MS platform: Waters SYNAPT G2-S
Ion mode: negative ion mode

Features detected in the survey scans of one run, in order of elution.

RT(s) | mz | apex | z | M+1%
7 | 566.816 | 4.7e2 | - | -
8 | 596.811 | 4.5e2 | - | -
9 | 298.942 | 5.5e2 | - | -
10 | 582.879 | 6.6e2 | - | -
27 | 274.883 | 4.2e2 | - | -
28 | 290.892 | 5.4e2 | - | -
30 | 244.886 | 9.4e2 | - | -
31 | 298.944 | 7.0e2 | - | -
35 | 322.904 | 4.1e2 | - | -
36 | 430.839 | 1.2e3 | - | -
37 | 254.925 | 4.6e2 | - | -
39 | 156.895 | 4.6e2 | - | -
40 | 300.048 | 4.0e3 | - | -
40 | 241.011 | 3.4e3 | - | -
40 | 152.996 | 1.8e3 | - | -
41 | 171.006 | 4.3e3 | - | -
41 | 144.870 | 3.0e3 | - | -
41 | 146.867 | 2.5e3 | - | -
41 | 213.017 | 1.9e3 | - | -
41 | 193.816 | 1.8e3 | - | -
41 | 211.001 | 1.0e3 | - | -
41 | 231.027 | 8.7e2 | - | -
41 | 179.842 | 7.5e2 | - | -
42 | 78.959 | 1.4e3 | - | -
42 | 166.834 | 1.3e3 | - | -
42 | 229.011 | 6.0e2 | - | -
42 | 141.868 | 5.9e2 | - | -
43 | 342.047 | 3.8e3 | - | -
43 | 418.000 | 3.2e3 | - | -
43 | 92.928 | 2.9e3 | - | -
43 | 214.048 | 2.5e3 | - | -
43 | 94.925 | 2.1e3 | - | -
43 | 218.011 | 1.7e3 | - | -
43 | 306.082 | 1.3e3 | - | -
43 | 132.030 | 1.2e3 | - | -
43 | 506.068 | 1.0e3 | - | -
43 | 324.094 | 9.6e2 | - | -
43 | 301.055 | 8.3e2 | - | -
44 | 404.104 | 3.5e3 | - | -
44 | 211.082 | 3.3e3 | - | -
44 | 75.009 | 3.1e3 | - | -
44 | 102.056 | 3.0e3 | - | -
44 | 129.019 | 2.9e3 | - | -
44 | 242.079 | 2.9e3 | - | -
44 | 613.069 | 2.0e3 | - | -
44 | 202.036 | 1.9e3 | - | -
44 | 323.028 | 1.6e3 | - | -
44 | 308.098 | 1.6e3 | - | -
44 | 451.020 | 1.5e3 | - | -
44 | 87.009 | 1.4e3 | - | -
44 | 99.009 | 1.1e3 | - | -
44 | 131.035 | 9.8e2 | - | -
44 | 80.965 | 7.5e2 | - | -
46 | 460.166 | 4.5e3 | - | -
46 | 545.170 | 3.5e3 | - | -
46 | 119.035 | 2.8e3 | - | -
46 | 446.150 | 2.4e3 | - | -
46 | 181.071 | 2.0e3 | - | -
46 | 443.140 | 1.8e3 | - | -
46 | 323.098 | 1.8e3 | - | -
46 | 665.213 | 1.7e3 | - | -
46 | 71.014 | 1.6e3 | - | -
46 | 704.192 | 1.3e3 | - | -
46 | 149.045 | 9.7e2 | - | -
46 | 649.228 | 9.1e2 | - | -
46 | 451.109 | 7.1e2 | - | -
47 | 188.056 | 2.9e3 | - | -
47 | 425.079 | 2.9e3 | - | -
47 | 244.065 | 2.7e3 | - | -
47 | 139.984 | 2.4e3 | - | -
47 | 170.046 | 2.0e3 | - | -
47 | 272.077 | 2.0e3 | - | -
47 | 467.099 | 1.9e3 | - | -
47 | 210.044 | 1.8e3 | - | -
47 | 237.091 | 1.8e3 | - | -
47 | 111.020 | 1.7e3 | - | -
47 | 153.031 | 1.6e3 | - | -
47 | 644.152 | 1.4e3 | - | -
47 | 173.093 | 1.3e3 | - | -
47 | 307.114 | 1.2e3 | - | -
47 | 164.038 | 1.2e3 | - | -
47 | 159.030 | 1.1e3 | - | -
47 | 127.051 | 1.1e3 | - | -
47 | 302.037 | 1.1e3 | - | -
47 | 587.181 | 1.1e3 | - | -
47 | 182.045 | 1.1e3 | - | -
47 | 223.074 | 1.0e3 | - | -
47 | 688.169 | 1.0e3 | - | -
47 | 182.012 | 1.0e3 | - | -
47 | 272.089 | 9.9e2 | - | -
47 | 96.970 | 9.1e2 | - | -
47 | 85.030 | 8.9e2 | - | -
47 | 268.050 | 8.5e2 | - | -
47 | 633.124 | 8.5e2 | - | -
47 | 187.109 | 6.8e2 | - | -
48 | 425.126 | 3.5e3 | - | -
48 | 601.137 | 3.1e3 | - | -
48 | 280.041 | 1.7e3 | - | -
48 | 196.073 | 1.7e3 | - | -
48 | 147.030 | 1.1e3 | - | -
48 | 131.046 | 1.0e3 | - | -
48 | 160.062 | 9.2e2 | - | -
48 | 220.083 | 8.6e2 | - | -
48 | 282.036 | 6.5e2 | - | -
49 | 145.062 | 3.0e3 | - | -
49 | 118.051 | 2.8e3 | - | -
49 | 216.049 | 2.3e3 | - | -
49 | 333.093 | 2.2e3 | - | -
49 | 240.049 | 1.8e3 | - | -
49 | 289.051 | 1.6e3 | - | -
49 | 104.035 | 1.6e3 | - | -
49 | 242.065 | 1.3e3 | - | -
49 | 117.019 | 9.4e2 | - | -
49 | 315.023 | 7.6e2 | - | -
49 | 147.049 | 6.5e2 | - | -
49 | 203.019 | 4.2e2 | - | -
50 | 230.064 | 4.2e3 | - | -
50 | 257.111 | 2.6e3 | - | -
50 | 168.028 | 1.7e3 | - | -
50 | 269.025 | 1.7e3 | - | -
50 | 148.044 | 1.4e3 | - | -
50 | 88.040 | 9.7e2 | - | -
50 | 243.098 | 7.3e2 | - | -
51 | 216.031 | 1.4e3 | - | -
51 | 131.083 | 1.2e3 | - | -
51 | 289.055 | 1.1e3 | - | -
51 | 199.072 | 1.1e3 | - | -
51 | 420.973 | 9.0e2 | - | -
51 | 191.995 | 8.3e2 | - | -
52 | 225.000 | 3.8e3 | - | -
52 | 145.098 | 3.1e3 | - | -
52 | 156.028 | 1.7e3 | - | -
52 | 172.986 | 1.6e3 | - | -
52 | 476.882 | 1.4e3 | - | -
52 | 240.974 | 1.2e3 | - | -
52 | 137.036 | 1.1e3 | - | -
52 | 335.058 | 1.0e3 | - | -
52 | 932.719 | 8.4e2 | - | -
52 | 992.725 | 8.1e2 | - | -
52 | 408.895 | 7.6e2 | - | -
52 | 93.046 | 5.8e2 | - | -
52 | 816.814 | 5.7e2 | - | -
52 | 824.800 | 5.2e2 | - | -
53 | 308.960 | 3.6e3 | - | -
53 | 116.072 | 3.3e3 | - | -
53 | 196.947 | 3.0e3 | - | -
53 | 184.059 | 2.8e3 | - | -
53 | 128.960 | 2.7e3 | - | -
53 | 376.947 | 2.5e3 | - | -
53 | 364.869 | 2.2e3 | - | -
53 | 392.921 | 2.1e3 | - | -
53 | 360.974 | 2.0e3 | - | -
53 | 460.908 | 1.8e3 | - | -
53 | 244.031 | 1.8e3 | - | -
53 | 612.856 | 1.6e3 | - | -
53 | 528.895 | 1.6e3 | - | -
53 | 544.869 | 1.5e3 | - | -
53 | 324.934 | 1.4e3 | - | -
53 | 444.934 | 1.4e3 | - | -
53 | 680.844 | 1.2e3 | - | -
53 | 596.883 | 1.1e3 | - | -
53 | 628.830 | 1.1e3 | - | -
53 | 222.049 | 1.1e3 | - | -
53 | 904.675 | 1.0e3 | - | -
53 | 696.816 | 1.0e3 | - | -
53 | 772.791 | 9.7e2 | - | -
53 | 327.993 | 9.5e2 | - | -
53 | 712.790 | 9.4e2 | - | -
53 | 512.921 | 9.4e2 | - | -
53 | 260.005 | 9.2e2 | - | -
53 | 586.802 | 8.3e2 | - | -
53 | 832.792 | 8.3e2 | - | -
53 | 748.830 | 8.0e2 | - | -
53 | 664.871 | 8.0e2 | - | -
53 | 924.740 | 8.0e2 | - | -
53 | 434.853 | 8.0e2 | - | -
53 | 864.739 | 7.4e2 | - | -
53 | 336.006 | 7.2e2 | - | -
53 | 518.816 | 6.2e2 | - | -
53 | 311.048 | 4.3e2 | - | -
54 | 280.908 | 4.3e3 | - | -
54 | 568.830 | 3.9e3 | - | -
54 | 552.856 | 3.2e3 | - | -
54 | 468.895 | 3.1e3 | - | -
54 | 432.856 | 2.8e3 | - | -
54 | 636.817 | 2.7e3 | - | -
54 | 584.804 | 2.5e3 | - | -
54 | 652.791 | 2.5e3 | - | -
54 | 384.935 | 2.5e3 | - | -
54 | 176.044 | 2.4e3 | - | -
54 | 736.752 | 2.3e3 | - | -
54 | 516.817 | 2.2e3 | - | -
54 | 820.712 | 2.1e3 | - | -
54 | 213.086 | 2.1e3 | - | -
54 | 804.739 | 2.1e3 | - | -
54 | 720.778 | 2.0e3 | - | -
54 | 704.805 | 1.9e3 | - | -
54 | 620.843 | 1.8e3 | - | -
54 | 668.764 | 1.6e3 | - | -
54 | 788.766 | 1.6e3 | - | -
